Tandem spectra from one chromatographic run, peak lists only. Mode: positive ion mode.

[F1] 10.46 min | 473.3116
361.195 100
305.133 49
362.198 24
249.072 23
306.137 10
417.255 9
250.074 4
363.200 3
418.258 2

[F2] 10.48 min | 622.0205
540.009 100
477.987 43
413.975 35
475.998 31
393.969 27
558.020 26
331.956 22
415.977 19
455.987 18
351.965 16
289.946 14
287.952 12
309.956 12
541.005 11
395.969 11
247.935 10
290.929 9
269.938 9
411.985 8
311.958 8

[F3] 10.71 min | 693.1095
693.116 100
402.983 9
420.989 6
417.034 6
223.070 6
419.994 6
234.151 5
301.057 5
400.989 5
401.985 5
491.053 5
299.064 4
418.992 4
300.066 3
225.056 3
346.979 3
361.025 3

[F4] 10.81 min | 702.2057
355.071 100
299.062 68
223.067 54
359.031 50
356.072 43
285.013 31
281.055 25
341.016 24
225.048 23
267.002 18
357.069 17
429.088 14
207.034 11
300.068 11
342.018 11
360.028 11
371.102 9
361.029 8
224.068 8
373.088 7
430.087 7
287.009 7

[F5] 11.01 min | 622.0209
622.029 100
540.007 16
477.991 6
558.016 5
393.971 4
475.992 4
455.985 3
583.330 3
505.283 3
413.977 3
449.229 2
331.957 2
415.975 2
511.258 2
351.958 2
311.952 2
457.982 2
269.940 2
541.009 1
450.229 1
287.949 1
455.197 1

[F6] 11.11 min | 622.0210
622.028 100
540.006 15
477.988 9
393.974 6
558.018 4
331.953 4
475.991 3
541.013 3
455.991 3
289.948 2
269.937 2
415.972 2
351.961 2
413.974 2
311.951 2
287.946 2
227.926 1
245.939 1
352.945 1
478.977 1
290.927 1

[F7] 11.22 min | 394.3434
394.348 100
134.100 16

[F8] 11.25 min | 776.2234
355.072 100
299.064 42
359.029 40
223.067 31
356.072 29
285.013 26
341.021 23
281.053 20
357.069 19
371.103 17
429.088 15
225.048 12
297.082 11
300.065 11
267.003 10
360.029 9
342.020 8
415.035 7
430.090 7
282.051 7
224.068 6
301.062 6

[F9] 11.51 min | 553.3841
313.184 100
314.186 18
263.201 7
315.180 6
312.175 4
551.378 3

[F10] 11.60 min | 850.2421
355.071 100
356.072 29
359.032 26
299.064 25
223.067 21
341.018 19
285.010 18
281.054 18
371.104 17
429.086 17
357.070 13
267.002 12
225.046 9
360.031 9
300.066 8
430.094 6
297.085 6
373.094 6
342.020 5
372.099 5
361.024 4
207.032 4

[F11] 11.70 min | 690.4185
495.265 100
551.329 70
439.206 40
496.269 37
552.334 28
383.142 14
607.392 14
440.206 11
608.398 7
327.082 7
497.273 5

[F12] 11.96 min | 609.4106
609.416 100
369.206 5
441.227 4

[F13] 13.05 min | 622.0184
540.008 100
477.988 46
558.024 33
455.985 29
475.997 29
393.973 25
413.978 21
415.975 21
267.945 20
331.956 19
541.010 19
289.949 17
311.953 13
351.965 13

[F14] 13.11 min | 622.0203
622.029 100
540.012 15
393.971 8
541.003 7
477.987 6
475.995 6
413.978 5
558.024 4

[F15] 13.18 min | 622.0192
540.008 100
477.985 54
558.020 43
393.972 41
475.995 31
331.958 28
455.988 28

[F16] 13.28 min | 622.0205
622.030 100
540.006 15
477.988 7
558.015 6
393.972 5
475.995 5
331.958 4
289.946 4
351.965 3
413.976 3
415.976 3
455.987 3
291.939 2
269.940 2
309.959 2
541.005 2
287.953 2
353.952 2
352.945 2
274.934 2
290.933 1
329.963 1

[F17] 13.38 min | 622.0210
622.028 100
540.006 14
477.991 7
558.017 4
393.973 4
475.992 3
455.986 3
331.956 3
269.936 2
413.981 2
415.972 2
351.963 2
541.008 2
289.950 2
311.951 2
391.974 1
290.933 1
329.962 1
457.981 1
287.950 1
373.973 1
395.963 1

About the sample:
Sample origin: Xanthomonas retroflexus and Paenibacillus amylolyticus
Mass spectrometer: microTOF LC
Study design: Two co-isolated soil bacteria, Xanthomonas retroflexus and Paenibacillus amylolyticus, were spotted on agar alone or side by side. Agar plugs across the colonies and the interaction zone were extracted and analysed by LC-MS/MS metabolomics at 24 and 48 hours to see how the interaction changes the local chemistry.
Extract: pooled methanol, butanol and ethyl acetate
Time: 24 h
Treatment: co-culture interaction zone
Medium: 50% tryptic soy agar
Title: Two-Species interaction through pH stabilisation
